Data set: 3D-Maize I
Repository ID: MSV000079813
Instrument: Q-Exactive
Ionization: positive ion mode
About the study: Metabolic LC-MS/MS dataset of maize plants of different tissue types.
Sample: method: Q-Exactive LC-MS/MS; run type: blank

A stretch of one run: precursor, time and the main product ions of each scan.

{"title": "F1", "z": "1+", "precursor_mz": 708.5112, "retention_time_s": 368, "mass": [327.0777,328.0815,383.1404,384.1442,439.2031,440.2065,441.2095,495.2657,496.2690,497.2727,551.3285,552.3319,553.3350,597.4879,607.3910,608.3940,609.3987,663.4531,664.4570,665.4604], "ab": [0.11,0.02,0.28,0.08,0.54,0.19,0.03,1.00,0.42,0.06,0.59,0.28,0.04,0.04,0.61,0.34,0.07,0.46,0.31,0.07]}

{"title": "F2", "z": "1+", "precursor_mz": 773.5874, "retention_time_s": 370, "mass": [85.0774,91.0580,111.0921,112.0872,163.1138,184.0737,203.1433,219.1743,220.1780,252.2726,264.2686,265.2735,285.0142,299.0621,303.1799,355.0694,356.0733,359.0350,371.1061,509.3514,773.5861], "ab": [0.03,0.07,0.13,0.17,0.04,0.07,0.07,1.00,0.16,0.03,0.15,0.07,0.04,0.06,0.04,0.08,0.02,0.04,0.03,0.03,0.69]}

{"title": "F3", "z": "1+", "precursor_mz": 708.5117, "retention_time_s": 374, "mass": [81.0712,327.0784,328.0869,383.1405,384.1435,439.1453,439.2031,440.2058,495.1986,495.2657,496.2692,497.2816,551.3283,552.3319,553.3463,597.4996,607.3912,608.3943,609.3978,663.4535,664.4557,665.4589], "ab": [0.02,0.10,0.03,0.29,0.06,0.02,0.52,0.17,0.04,1.00,0.41,0.04,0.57,0.26,0.03,0.03,0.57,0.29,0.04,0.45,0.27,0.05]}

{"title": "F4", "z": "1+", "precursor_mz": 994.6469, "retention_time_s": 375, "mass": [251.0462,252.0522,259.1718,307.1092,308.1166,363.1717,364.1760,419.2344,420.2458,475.2971,476.3096,519.2701,520.2787,520.3539,521.3574], "ab": [0.30,0.02,0.03,0.60,0.07,1.00,0.26,0.61,0.12,0.47,0.10,0.11,0.12,0.92,0.32]}

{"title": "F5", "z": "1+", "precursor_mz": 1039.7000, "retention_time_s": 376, "mass": [147.0896,225.8247,251.0513,271.1928,307.1098,363.1716,364.1785,419.2356,420.2467,475.2976,476.3033,520.3550,521.3568,920.1296], "ab": [0.02,0.03,0.03,0.03,0.17,0.32,0.06,0.21,0.05,0.23,0.03,1.00,0.26,0.03]}

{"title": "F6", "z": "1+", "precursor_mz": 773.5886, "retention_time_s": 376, "mass": [111.0932,112.0883,163.1140,184.0755,203.1460,219.1742,220.1776,249.1310,252.2720,264.2688,265.2716,303.1800,363.1767,509.3504,773.5858], "ab": [0.08,0.06,0.06,0.02,0.07,1.00,0.16,0.02,0.02,0.17,0.07,0.05,0.02,0.05,0.83]}

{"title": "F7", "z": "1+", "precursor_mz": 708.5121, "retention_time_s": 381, "mass": [93.0714,95.0865,134.9835,327.0834,345.1649,383.1402,384.1491,439.2029,440.2072,441.2166,495.1996,495.2660,496.2688,497.2795,551.2485,551.3284,552.3318,553.3439,595.4798,597.4837,598.5026,607.3905,608.3950,609.4029,663.4540,664.4564,665.4714], "ab": [0.02,0.02,0.03,0.08,0.02,0.22,0.03,0.49,0.21,0.02,0.03,0.99,0.42,0.03,0.04,1.00,0.46,0.06,0.03,0.09,0.02,0.72,0.35,0.02,0.84,0.49,0.09]}

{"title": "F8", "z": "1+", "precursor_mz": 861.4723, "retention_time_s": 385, "mass": [81.0711,99.0827,198.9681,200.2392,247.8454,270.9859,289.0014,301.2163,323.2008,329.0279,337.2820,351.1275,361.7017,583.2520,584.2676,605.2358,606.2544,861.4752], "ab": [0.02,0.02,0.02,0.03,0.02,0.24,0.03,0.03,0.04,0.31,0.03,0.02,0.02,0.41,0.09,0.42,0.12,1.00]}

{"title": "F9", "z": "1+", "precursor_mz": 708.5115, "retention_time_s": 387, "mass": [81.0710,95.0865,134.9830,144.8497,289.1004,345.1674,383.1473,395.0101,439.2029,440.2158,495.2655,496.2689,497.2768,551.3286,552.3326,553.3477,557.9376,597.4861,607.3906,608.3925,609.4047,647.4352,663.4536,664.4573,665.4724,704.2260], "ab": [0.04,0.02,0.09,0.02,0.02,0.05,0.12,0.02,0.25,0.10,0.63,0.25,0.03,0.85,0.42,0.04,0.03,0.15,0.63,0.38,0.03,0.13,1.00,0.64,0.09,0.02]}

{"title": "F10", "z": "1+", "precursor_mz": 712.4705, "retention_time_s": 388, "mass": [81.0715,85.0773,95.0870,147.0817,159.1178,347.1486,363.1744,367.1149,397.1241,403.2114,423.1716,439.2058,453.1876,471.1971,479.2344,480.2410,481.2460,509.2544,527.2562,528.2756,535.2979,536.3007,537.3084,583.3176,584.3292,591.3607,592.3640,593.3813,597.5011,639.3843,640.4022,647.4225,648.4266,649.4356,695.4559,696.4566], "ab": [0.05,0.04,0.04,0.05,0.07,0.04,0.06,0.20,0.07,0.16,0.49,0.04,0.08,0.06,0.46,0.32,0.05,0.16,0.38,0.04,0.75,0.41,0.06,0.26,0.05,0.57,0.32,0.04,0.07,0.24,0.18,1.00,0.63,0.07,0.20,0.13]}

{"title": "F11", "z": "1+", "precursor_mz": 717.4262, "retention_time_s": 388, "mass": [80.9212,81.0710,144.0432,181.9866,206.9601,228.1503,254.9290,345.2245,402.2957,416.3130,441.2259,481.2535,482.2610,497.2882,498.2902,498.8039,514.2543,650.9492,669.4044,670.4074,671.4300,687.4257,702.4012,703.4055,704.4047], "ab": [0.04,0.06,0.04,0.05,0.04,0.06,0.05,0.04,0.10,0.09,0.05,0.07,0.06,0.28,0.11,0.05,0.07,0.07,1.00,0.89,0.29,0.09,0.61,0.37,0.06]}

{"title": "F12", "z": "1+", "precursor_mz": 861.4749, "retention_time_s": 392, "mass": [90.9444,198.9668,224.0418,270.9872,286.9841,323.2037,329.0273,354.2260,583.2530,584.2686,605.2379,606.2550,861.4755], "ab": [0.03,0.04,0.02,0.19,0.03,0.02,0.30,0.02,0.34,0.11,0.38,0.14,1.00]}

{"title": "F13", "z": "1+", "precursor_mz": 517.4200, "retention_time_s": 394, "mass": [85.0774,179.9523,278.9286,307.1140,315.1927,410.7906,471.4243,473.4019,517.4240], "ab": [0.06,0.04,0.05,0.07,0.05,0.04,0.08,0.07,1.00]}

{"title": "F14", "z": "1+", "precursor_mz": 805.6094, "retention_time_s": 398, "mass": [127.1698,137.8301,805.6103], "ab": [0.02,0.03,1.00]}

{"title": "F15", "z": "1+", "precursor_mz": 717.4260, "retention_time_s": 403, "mass": [100.8967,113.0880,232.0778,428.7591,433.6746,441.2191,442.2216,455.1955,456.2027,497.2787,498.2810,499.2876,526.1951,597.5006,605.3032,606.3167,660.3555,661.3609,662.3791], "ab": [0.03,0.04,0.04,0.04,0.04,0.11,0.04,0.57,0.08,1.00,0.30,0.05,0.04,0.04,0.36,0.16,0.42,0.35,0.07]}

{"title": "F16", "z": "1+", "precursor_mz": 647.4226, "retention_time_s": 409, "mass": [106.9671,122.8732,158.8471,212.8591,322.3463,367.1131,368.1190,423.1726,424.1827,454.1609,479.2333,480.2466,511.1736,535.2962,536.3088,591.3575,592.3642], "ab": [0.06,0.06,0.07,0.06,0.06,0.14,0.07,0.65,0.13,0.07,0.78,0.35,0.09,1.00,0.35,0.70,0.47]}

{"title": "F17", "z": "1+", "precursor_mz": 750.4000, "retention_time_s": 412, "mass": [615.4969,616.5132,693.3494,694.3604,695.3618,709.3799,710.3828,711.3802], "ab": [0.16,0.07,0.11,0.03,0.05,1.00,0.59,0.51]}

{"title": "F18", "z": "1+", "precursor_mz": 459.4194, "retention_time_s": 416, "mass": [89.0608,90.9779,100.8680,328.1093,364.1369,459.4200], "ab": [0.04,0.04,0.02,0.03,0.03,1.00]}

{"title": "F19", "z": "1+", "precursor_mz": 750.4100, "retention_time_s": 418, "mass": [693.3481,694.3644,695.3572,709.3794,710.3831,711.3793], "ab": [0.14,0.06,0.03,1.00,0.55,0.47]}

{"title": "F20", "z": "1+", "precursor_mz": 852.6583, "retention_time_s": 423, "mass": [102.8898,107.9635,158.0833,190.2286,306.0942,852.6527], "ab": [0.03,0.03,0.03,0.04,0.04,1.00]}

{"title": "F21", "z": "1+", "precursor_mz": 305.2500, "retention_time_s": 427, "mass": [87.0453,90.9778,95.0866,100.9027,104.1427,170.9653,201.1661,261.1878,269.2290,287.2397,301.3375,305.2510], "ab": [0.09,0.09,0.07,0.07,0.06,0.14,0.09,0.08,0.10,0.23,0.07,1.00]}

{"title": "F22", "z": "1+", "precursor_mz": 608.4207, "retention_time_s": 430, "mass": [608.4199], "ab": [1.00]}

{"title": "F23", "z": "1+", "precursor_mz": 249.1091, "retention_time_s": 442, "mass": [81.0711,87.0454,90.9778,137.0837,161.0840,249.1127], "ab": [0.17,0.24,0.15,0.26,0.27,1.00]}

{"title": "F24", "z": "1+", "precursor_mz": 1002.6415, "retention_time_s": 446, "mass": [198.8793,309.2825,409.9777,566.3105,803.2239,861.1927,866.6672,867.6711,868.6885], "ab": [0.02,0.04,0.02,0.03,0.03,0.04,1.00,0.63,0.12]}

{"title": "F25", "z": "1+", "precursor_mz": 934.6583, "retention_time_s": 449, "mass": [866.6679,867.6716,868.6743], "ab": [1.00,0.65,0.12]}

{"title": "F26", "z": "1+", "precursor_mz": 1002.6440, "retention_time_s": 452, "mass": [89.0608,190.8990,226.9321,228.2381,282.2167,330.9295,500.3344,636.2128,694.3566,866.6679,867.6742,868.6874], "ab": [0.03,0.02,0.02,0.02,0.02,0.02,0.03,0.03,0.03,1.00,0.62,0.12]}

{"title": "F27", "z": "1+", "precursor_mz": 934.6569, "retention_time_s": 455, "mass": [500.3257,866.6678,867.6721,868.6757], "ab": [0.04,1.00,0.59,0.12]}

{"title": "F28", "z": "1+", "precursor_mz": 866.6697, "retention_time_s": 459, "mass": [500.3189,866.6685], "ab": [0.02,1.00]}

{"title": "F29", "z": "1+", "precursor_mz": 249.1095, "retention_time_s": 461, "mass": [76.0182,81.0710,87.0454,90.9778,100.8744,110.0728,137.0838,150.1042,161.0842,211.1076,220.1232,249.1125], "ab": [0.12,0.27,0.30,0.22,0.17,0.14,0.15,0.18,0.31,0.15,0.22,1.00]}

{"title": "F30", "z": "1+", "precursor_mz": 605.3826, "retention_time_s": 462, "mass": [87.0454,90.9781,177.1276,178.1334,207.1017,208.1058,263.1682,264.1703,537.3943,538.3982,539.4101], "ab": [0.09,0.02,0.16,0.03,0.12,0.02,0.09,0.02,1.00,0.43,0.09]}

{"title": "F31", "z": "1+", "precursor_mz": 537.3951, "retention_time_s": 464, "mass": [369.2077,537.3947], "ab": [0.01,1.00]}

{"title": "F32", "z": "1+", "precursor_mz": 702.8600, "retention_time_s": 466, "mass": [90.9771,158.9641,226.9514,227.9547,294.9386,362.9261,430.9137], "ab": [0.38,0.47,1.00,0.04,0.06,0.23,0.07]}

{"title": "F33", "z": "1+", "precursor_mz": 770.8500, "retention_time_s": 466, "mass": [90.9771,158.9641,184.0734,195.0031,226.9514,227.9545,294.9382,362.9261,430.9133], "ab": [0.35,0.49,0.19,0.04,1.00,0.04,0.04,0.22,0.12]}

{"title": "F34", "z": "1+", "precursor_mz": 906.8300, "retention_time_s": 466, "mass": [80.9491,90.9781,158.9641,216.9250,226.9514,286.9922,305.9897,309.0528,361.1434,362.9333,430.9200,526.0521,738.9057,904.0070], "ab": [0.05,0.44,0.44,0.07,1.00,0.06,0.04,0.04,0.05,0.22,0.19,0.05,0.05,0.05]}

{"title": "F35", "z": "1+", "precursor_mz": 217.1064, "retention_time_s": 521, "mass": [83.0505,86.0612,87.0445,89.0246,101.0612,111.0456,112.0493,128.0598,129.0562,155.0701,156.0753,157.0263,158.0312,158.0834,172.9544,173.0807,183.8854,193.9329,193.9501,194.9434,195.9459,199.0988,212.9570,217.1061], "ab": [0.13,0.03,0.16,0.03,0.14,0.39,0.02,0.02,0.14,0.76,0.05,0.19,0.04,0.21,0.05,0.41,0.02,0.02,0.09,1.00,0.13,0.05,0.10,0.85]}

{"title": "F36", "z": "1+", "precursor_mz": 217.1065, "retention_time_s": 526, "mass": [83.0506,83.0865,85.0659,86.0610,87.0456,89.0609,101.0601,111.0443,129.0549,155.0704,156.0758,157.0282,158.0311,158.0813,172.9548,173.0810,174.0858,190.9544,193.9508,194.9435,195.9462,199.0980,212.9559,217.1060], "ab": [0.14,0.03,0.03,0.08,0.23,0.04,0.21,0.40,0.20,0.83,0.11,0.19,0.07,0.27,0.04,0.51,0.03,0.03,0.05,0.94,0.12,0.03,0.10,1.00]}

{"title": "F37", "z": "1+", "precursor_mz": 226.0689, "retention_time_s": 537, "mass": [86.0614,90.9772,128.9518,146.9627,155.9762,158.0812,159.0870,160.0987,163.9426,181.9535,184.9701,186.9591,203.9415,208.9471,226.0714], "ab": [0.07,0.25,0.05,0.03,0.02,1.00,0.11,0.03,0.13,0.08,0.04,0.07,0.10,0.03,0.02]}

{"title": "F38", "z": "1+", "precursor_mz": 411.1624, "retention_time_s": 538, "mass": [98.7178,136.6926,226.4497,287.5306,307.3083,397.4822,411.1633], "ab": [0.04,0.06,0.05,0.06,0.05,0.06,1.00]}
